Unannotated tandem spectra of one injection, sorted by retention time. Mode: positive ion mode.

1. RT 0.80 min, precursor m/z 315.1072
m/z	RA
105.031	611
116.996	42
149.058	999
150.061	246
153.057	61
159.971	61
177.089	388
178.094	88
198.922	40
203.003	48
205.983	46
211.972	44
253.208	42
263.062	48
272.805	44
285.070	40
291.029	48
313.155	71

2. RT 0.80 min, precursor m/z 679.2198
m/z	RA
105.033	24
163.084	27
251.023	37
315.125	34
336.777	24
337.102	354
338.103	130
365.133	999
366.138	184
367.136	49
534.579	26
633.422	26
638.506	27

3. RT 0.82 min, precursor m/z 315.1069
m/z	RA
105.031	439
106.034	85
106.885	46
107.035	39
129.050	43
143.946	41
145.093	48
148.983	58
149.058	999
149.810	41
150.061	178
151.065	56
157.082	52
161.031	39
162.970	43
163.074	50
166.948	41
177.089	614
178.090	128
250.167	41
259.050	46
280.190	48
299.243	41
313.163	74
313.199	31

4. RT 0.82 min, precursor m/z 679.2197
m/z	RA
176.985	35
187.028	46
275.089	37
329.025	41
337.102	715
338.104	200
339.112	55
343.155	34
365.133	999
366.136	224
367.143	65
423.082	42
514.093	34
514.580	46
524.523	42
567.871	41
677.356	35

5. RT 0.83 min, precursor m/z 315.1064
m/z	RA
105.032	167
105.872	19
106.035	57
107.093	19
127.053	18
149.058	999
150.059	172
177.088	376
177.991	21
178.094	18
181.086	23
191.176	18
198.990	18
199.124	19
201.121	21
208.180	18
219.053	20
222.032	18
228.901	23
272.014	19
277.074	18
277.203	19
295.187	17
298.133	19
299.068	18
299.164	18
313.092	20
313.157	19
313.197	20
313.341	22

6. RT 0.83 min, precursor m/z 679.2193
m/z	RA
214.038	42
337.102	674
338.106	94
339.106	48
340.097	25
365.132	999
366.135	389
367.131	44
368.148	31
415.737	30
514.558	30
629.071	30

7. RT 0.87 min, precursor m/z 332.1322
m/z	RA
105.032	178
106.034	40
132.058	27
140.845	21
149.058	999
150.061	135
151.044	23
151.062	19
152.055	21
159.112	21
178.995	20
232.034	21
257.028	21
257.979	24
291.012	23
311.060	21
313.271	20
325.303	20

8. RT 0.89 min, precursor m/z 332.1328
m/z	RA
105.032	156
106.036	19
149.058	999
150.061	113
150.086	12
151.061	12
151.098	11
220.007	10
235.002	12
238.996	11
248.240	10
252.007	10
271.120	11
285.104	10
294.032	11
295.076	12
295.226	10
312.258	10
332.131	10

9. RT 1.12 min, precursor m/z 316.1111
m/z	RA
105.031	280
106.035	97
107.064	37
124.988	32
149.058	999
150.062	158
157.080	32
163.155	38
177.089	295
178.091	92
181.063	37
212.946	30
225.975	30
268.090	30
296.166	33

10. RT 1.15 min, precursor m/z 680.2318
m/z	RA
105.032	29
231.018	30
234.064	44
297.869	26
313.130	27
337.103	822
338.107	151
339.111	23
355.207	34
365.133	999
365.186	46
366.137	256
367.137	76
371.054	33
381.110	27
403.130	27
427.079	30
436.033	30
480.113	26
489.146	27
621.307	27
652.071	30

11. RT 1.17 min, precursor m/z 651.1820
m/z	RA
197.003	42
314.952	37
321.153	50
331.225	42
337.103	999
338.035	39
338.105	446
339.108	112
354.024	37
356.929	50
365.127	31
370.192	41
394.238	48
400.253	42
417.082	31
436.075	46
437.188	41
451.550	37
468.074	42
503.055	42
533.164	39
593.976	50
594.291	37
617.155	37
627.068	44

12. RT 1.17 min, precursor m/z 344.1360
m/z	RA
104.931	29
105.031	377
105.064	26
106.036	76
119.048	31
149.062	28
163.073	999
164.076	143
165.075	26
216.085	29
268.022	28
285.288	31
289.133	31
291.026	26
325.077	26
327.073	58

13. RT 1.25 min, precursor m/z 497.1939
m/z	RA
159.007	73
303.045	69
335.126	69
337.014	76
337.104	999
338.104	349
339.109	51
340.127	87
340.204	73
365.136	185
419.284	69
481.298	69

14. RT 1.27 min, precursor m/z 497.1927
m/z	RA
105.033	97
124.076	80
167.067	70
337.102	999
338.102	364
338.187	94
339.108	127
353.085	74
365.132	80
366.138	60
367.138	63
479.107	67
483.298	50

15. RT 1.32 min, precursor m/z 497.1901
m/z	RA
105.032	71
177.082	71
241.107	75
283.264	71
320.124	75
337.103	999
338.106	203
339.108	142
365.130	53
394.139	78
441.155	89
479.181	78
481.291	64

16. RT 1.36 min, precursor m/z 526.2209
m/z	RA
124.966	69
153.017	93
183.098	62
199.060	76
337.108	162
365.133	999
366.136	376
367.137	127
367.984	86
368.958	83
370.054	65
387.056	55
409.071	83
481.315	76

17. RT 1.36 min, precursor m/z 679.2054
m/z	RA
143.105	32
176.990	28
181.084	25
217.030	31
275.065	25
306.373	25
317.132	32
337.103	380
338.104	157
339.108	23
365.133	999
366.136	267
369.107	29
375.070	25
385.144	29
422.960	25
443.186	25
514.224	25
531.077	25
592.150	37
660.051	28

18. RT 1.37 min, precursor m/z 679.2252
m/z	RA
185.011	34
208.097	30
253.968	30
261.098	30
266.946	30
280.999	33
282.973	30
321.114	58
337.102	417
338.103	138
339.104	25
345.173	34
364.666	30
365.133	999
366.135	283
367.147	50
383.110	34
385.210	41
452.184	31
653.620	30

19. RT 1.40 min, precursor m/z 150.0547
m/z	RA
105.032	999
106.034	157
110.007	209
117.035	246
118.045	209
122.021	142
130.053	186
130.082	157
131.971	164
133.008	179
135.105	201
150.059	470

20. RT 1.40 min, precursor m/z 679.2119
m/z	RA
165.047	34
223.058	32
257.022	25
299.966	37
311.019	35
336.751	32
337.102	645
338.105	200
339.105	34
340.115	27
350.040	35
359.257	40
365.023	35
365.133	999
365.225	32
366.136	152
366.213	44
367.132	29
368.145	57
381.252	32
383.096	32
502.382	45
502.796	35
561.046	34
605.618	32

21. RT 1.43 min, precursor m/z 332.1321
m/z	RA
105.031	349
106.039	65
149.057	999
150.061	130
156.134	51
191.080	49
201.042	46
201.073	56
203.029	46
216.024	44
219.065	65
253.012	42
273.071	49
294.912	56

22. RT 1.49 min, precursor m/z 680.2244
m/z	RA
105.031	38
177.954	30
179.046	29
214.891	29
337.102	627
337.199	27
338.107	131
339.115	21
345.368	29
363.138	32
365.133	999
366.137	292
367.140	68
376.049	33
383.083	21
384.083	38
419.141	29
468.934	29
524.090	32
524.623	30
557.087	38
593.462	32
612.999	32
621.336	32

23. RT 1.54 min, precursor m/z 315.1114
m/z	RA
105.031	472
106.038	33
125.128	38
149.058	999
150.061	183
174.071	52
177.088	434
178.092	31
178.955	33
209.062	34
211.073	36
215.055	33
223.061	34
245.033	31
273.021	33
313.161	59

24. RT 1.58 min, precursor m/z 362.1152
m/z	RA
105.032	319
106.035	49
107.043	26
123.040	28
135.038	26
145.059	26
162.904	32
163.073	999
164.075	113
165.077	58
167.138	28
171.050	28
181.046	20
199.056	42
229.940	27
238.966	28
250.082	33
321.099	38
322.106	24
327.066	24

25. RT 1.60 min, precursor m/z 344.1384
m/z	RA
104.978	29
105.032	405
106.037	54
135.119	30
148.119	29
149.059	33
163.073	999
164.076	145
165.078	26
182.088	43
183.093	28
186.119	32
197.006	30
242.107	30
244.132	33
245.005	32
246.090	32
264.088	36
279.149	29
283.018	30
288.096	29
297.062	19
303.004	28
305.247	28
310.206	28
315.029	26
326.214	26
327.066	28
332.224	29

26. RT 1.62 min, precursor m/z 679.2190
m/z	RA
212.992	29
294.976	34
303.000	27
308.989	30
315.126	27
335.180	26
336.401	27
337.101	599
338.102	62
340.130	29
365.061	30
365.092	29
365.132	999
366.137	244
367.138	20
368.881	27
404.968	29
417.076	29
424.056	29
438.111	26
514.494	26
599.682	29

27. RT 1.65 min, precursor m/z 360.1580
m/z	RA
104.941	32
105.031	209
112.136	27
116.049	26
129.021	24
140.041	46
155.041	31
163.010	21
163.073	999
164.078	117
177.086	32
178.097	26
179.003	37
180.095	27
181.048	21
209.151	24
211.085	26
298.109	34
301.117	27
331.199	24
335.078	24
345.224	24

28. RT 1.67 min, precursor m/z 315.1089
m/z	RA
105.032	149
105.066	16
106.036	22
125.148	18
132.990	17
149.058	999
149.815	19
150.062	69
151.063	17
158.962	16
177.088	236
178.090	45
179.006	17
179.112	17
179.141	16
189.987	17
193.022	19
217.051	21
237.094	19
243.226	16
247.007	17
272.201	16
275.026	17
279.236	17
295.083	17
297.100	17
300.265	16
310.017	17
313.126	17
313.161	51
313.229	16
313.324	16

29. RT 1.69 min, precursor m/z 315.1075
m/z	RA
105.032	226
106.034	47
135.080	34
135.112	36
149.058	999
150.060	162
157.077	32
175.033	26
177.000	26
177.088	260
178.095	85
228.994	29
244.135	37
251.231	28
270.086	36
295.091	40
297.190	29
313.161	62
313.280	34

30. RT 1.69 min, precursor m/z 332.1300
m/z	RA
105.033	544
106.034	38
111.008	38
135.119	46
149.058	999
150.060	222
169.043	40
186.909	40
243.055	42
252.067	52
276.869	46
287.074	44
294.990	38
295.055	38
298.219	42
313.303	46

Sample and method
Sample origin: Homo sapiens
Mass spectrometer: maXis
Material: skin swab
Study: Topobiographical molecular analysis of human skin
